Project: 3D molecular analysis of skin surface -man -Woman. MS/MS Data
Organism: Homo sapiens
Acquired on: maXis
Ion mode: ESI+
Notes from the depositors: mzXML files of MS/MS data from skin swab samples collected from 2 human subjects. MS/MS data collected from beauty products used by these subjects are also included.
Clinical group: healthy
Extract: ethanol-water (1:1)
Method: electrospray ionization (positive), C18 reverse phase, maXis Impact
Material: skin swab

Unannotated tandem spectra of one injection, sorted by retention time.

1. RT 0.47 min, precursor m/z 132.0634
103.0597	505
113.9455	542
113.9625	168
115.0398	494
115.0847	421
130.0521	626
130.0854	505
130.1580	999
130.1739	554

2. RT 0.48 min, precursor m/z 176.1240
116.9795	720
123.0346	778
130.1240	529
139.0098	396
141.0985	675
144.1164	764
149.0137	675
156.0394	543
158.1168	999
158.9611	573
159.0755	632
174.0895	323

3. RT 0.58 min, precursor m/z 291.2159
100.0830	162
134.1152	134
140.1132	231
142.1268	220
144.1059	138
146.1204	196
158.1194	286
160.1369	999
160.9848	183
177.1353	138
229.0215	138
234.0599	138
240.9413	145
260.7807	155
263.9330	155
273.2201	307
274.2233	282
289.3008	141

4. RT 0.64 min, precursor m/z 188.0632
116.0669	220
117.0724	451
118.0735	200
125.9545	261
125.9903	190
128.9498	277
143.0748	225
144.0834	190
144.9877	179
145.9308	236
145.9549	200
146.0604	999
147.9401	184
154.9877	225
161.9713	236
166.9817	277
167.9799	241
186.1163	231

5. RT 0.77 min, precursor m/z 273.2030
158.9870	261
161.0662	87
161.1016	205
183.1046	372
202.9482	366
227.2701	37
233.9878	236
235.1886	211
251.9628	236
257.1792	316
257.2471	999
260.1331	118
271.2645	236

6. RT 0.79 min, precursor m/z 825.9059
437.1085	770
480.9843	749
484.8982	874
488.0143	999
494.0686	624
611.5086	604
621.5883	707
625.0262	687
663.8586	687
676.9247	520
694.9412	707
696.3741	874
737.9683	728
754.4714	916
760.4301	916
765.0464	541
782.8610	624
799.0964	999

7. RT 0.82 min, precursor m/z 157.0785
93.0703	491
106.9950	704
110.0713	508
110.9729	819
111.0232	950
112.0319	999
128.9515	606
129.9590	197
139.9552	622
154.9682	917
155.1119	786

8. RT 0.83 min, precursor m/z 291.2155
92.0614	100
102.0981	118
103.0999	179
140.1069	137
141.1112	128
144.1005	170
148.9879	121
159.1227	125
160.1369	999
161.1371	134
198.9935	134
230.2500	103
235.0546	112
267.0111	125
273.2159	125
279.0580	146
289.1195	103
289.2989	131

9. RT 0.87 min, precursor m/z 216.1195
115.9386	466
126.9483	577
128.9868	644
129.0714	500
156.0402	411
161.1320	488
174.9943	999
175.0607	111
177.0065	422
198.9879	621

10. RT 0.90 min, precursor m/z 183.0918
97.9707	234
99.0728	342
112.9543	251
116.0287	320
123.0498	337
125.0632	217
129.0760	205
141.9592	999
143.9599	177
144.9929	228
155.0695	245
159.9421	257
161.9034	223
161.9718	171
163.0220	245
165.0966	268
177.9795	217
180.9893	194

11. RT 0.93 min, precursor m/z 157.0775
102.9323	557
115.0555	711
116.9759	672
139.0928	711
139.9624	961
140.9860	692
141.0912	711
149.9830	999
155.0799	692
155.1121	692

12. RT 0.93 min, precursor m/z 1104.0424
181.0812	999
183.1004	530
681.9156	168
737.3425	354
796.2482	504
809.5721	327
816.1306	186
863.4120	398
883.4365	310
916.1097	371
922.0097	292
943.9941	336
944.9546	486
954.0910	398
971.9063	318
976.8383	327
1013.8965	239
1040.8376	300

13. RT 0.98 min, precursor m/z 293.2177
90.1243	483
116.1209	467
142.1269	741
159.1026	347
160.1355	999
167.9185	314
189.0219	330
189.0466	218
198.1747	218
234.8778	314
247.0284	306
256.2422	411
265.0249	314
271.0945	355
275.2002	322
291.0786	314
291.1024	242
291.2296	250

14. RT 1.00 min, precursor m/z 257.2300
107.0857	763
140.9765	799
151.0743	563
153.1431	999
163.1490	727
166.9787	727
177.0568	817
195.0636	817
201.1863	854
219.2135	945
236.0228	654
239.1452	254

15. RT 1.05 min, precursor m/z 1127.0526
78.0599	250
91.9927	364
144.0862	328
149.9586	300
188.0775	307
205.0974	999
217.0446	428
321.9355	271
775.9290	335
780.5532	392
820.2914	293
840.9949	414
898.8813	271
910.9432	350
922.0090	407
923.0173	557
944.0198	549
1008.0565	350

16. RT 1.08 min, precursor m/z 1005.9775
393.9476	105
426.9838	124
455.5087	140
502.2504	178
694.7691	188
697.5203	130
753.7567	105
807.9479	143
867.8615	143
876.0056	134
887.1902	111
910.6129	130
925.7476	105
943.9887	999
945.0025	264
946.0314	118
946.9926	108
947.2069	108

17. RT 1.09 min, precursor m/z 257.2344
115.0790	777
117.1051	729
125.0410	666
134.0929	888
146.9957	697
151.0963	666
159.1529	999
163.1490	666
183.1103	650
183.9298	650
202.1895	697
213.0614	872
215.1987	761
220.2134	825
238.0602	856
239.1483	634
243.1252	729
254.0681	713

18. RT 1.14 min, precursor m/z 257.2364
98.9956	732
103.0777	716
111.0820	150
111.1177	966
113.9971	999
125.9973	416
131.0070	500
134.9722	516
135.1225	832
193.1590	600
200.1799	533
201.1947	916
210.9665	616
212.2083	799
230.0780	933

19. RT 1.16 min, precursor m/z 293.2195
102.0921	182
125.1188	229
140.1060	178
142.1282	220
149.1069	152
160.1344	999
161.1401	131
189.0000	169
200.1123	127
229.1221	140
234.0702	157
235.1278	173
241.1619	186
246.0785	195
249.0623	173
273.1164	152
273.2213	466
291.2257	140

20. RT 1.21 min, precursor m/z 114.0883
113.0261	460
113.8739	261
114.0942	999

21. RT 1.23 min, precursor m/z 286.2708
101.9554	651
103.0830	999
135.0831	695
149.1365	622
156.9637	681
169.1247	550
183.1155	651
191.0407	608
194.0033	695
199.0074	594
221.0319	753
228.0239	521
229.2135	782
229.2394	681
246.9125	565
265.2516	594
266.2409	709
267.2712	565

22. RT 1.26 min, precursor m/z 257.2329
104.9568	466
111.0861	566
115.0789	733
159.1125	733
167.1560	649
175.0343	433
185.9267	550
197.0026	533
199.1674	483
213.9189	616
223.0631	916
223.1017	649
228.1320	533
229.2183	999
239.1511	699
252.0735	683

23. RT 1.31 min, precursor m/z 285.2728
95.0910	602
101.9112	698
110.1068	465
112.9965	643
143.0323	630
171.1362	561
173.1570	507
194.0061	424
199.0748	561
226.1078	534
227.1353	424
242.1857	438
247.2441	493
263.8663	616
265.0183	643
265.2646	671
266.2475	520
283.1600	999

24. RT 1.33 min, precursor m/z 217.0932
76.8933	100
97.9962	750
119.1595	716
128.9899	732
129.0577	916
135.0021	849
152.0982	516
169.0212	583
173.0234	566
173.0836	633
175.0000	699
178.9283	849
198.1549	766
199.0046	999

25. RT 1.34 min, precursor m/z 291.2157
82.0799	300
102.0960	240
134.1203	286
140.1106	619
150.0657	320
160.1372	999
160.9526	326
161.0612	346
199.0691	246
208.8789	220
219.1042	206
242.9449	320
251.0035	253
273.2182	506
273.7743	127
274.2223	286
275.2316	326
285.0330	233

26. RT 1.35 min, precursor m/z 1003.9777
253.8299	114
387.0930	95
445.1035	239
593.9171	107
634.8202	110
692.9912	125
705.8954	88
748.3350	118
805.6859	95
823.4680	114
833.8246	162
861.5465	121
880.0848	103
928.5821	92
943.9926	999
944.9868	500
945.0408	143
945.9921	224

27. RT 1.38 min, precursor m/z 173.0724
112.0276	999
112.9520	862
113.0133	901
114.0967	647
118.8990	647
131.9995	862
133.0188	823
145.0766	568
154.9954	823
171.0451	588

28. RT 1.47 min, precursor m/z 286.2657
98.0809	618
103.0795	926
112.0339	799
149.1286	890
153.1257	690
157.1207	817
165.9950	581
177.0063	763
181.0907	563
187.1795	908
194.0017	763
201.1845	654
225.1187	727
229.2212	727
235.1032	999
236.7414	817
248.2399	563
265.2578	545

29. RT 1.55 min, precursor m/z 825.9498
374.9207	789
412.9397	438
432.8094	666
455.3430	999
459.3859	666
537.0979	105
603.9547	561
694.4963	455
702.9280	526
705.9174	508
720.2806	631
737.9043	578
764.2880	385
767.8956	298
781.4873	841
822.0134	526
824.1542	420

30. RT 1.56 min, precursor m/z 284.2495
79.0157	392
89.0659	535
112.0363	428
116.9329	440
125.1234	523
131.1096	321
133.0902	642
135.1226	595
149.1338	488
180.0563	488
194.0091	606
207.1401	452
213.1864	559
226.1171	440
240.0417	440
261.2420	488
265.2565	999
267.0537	428
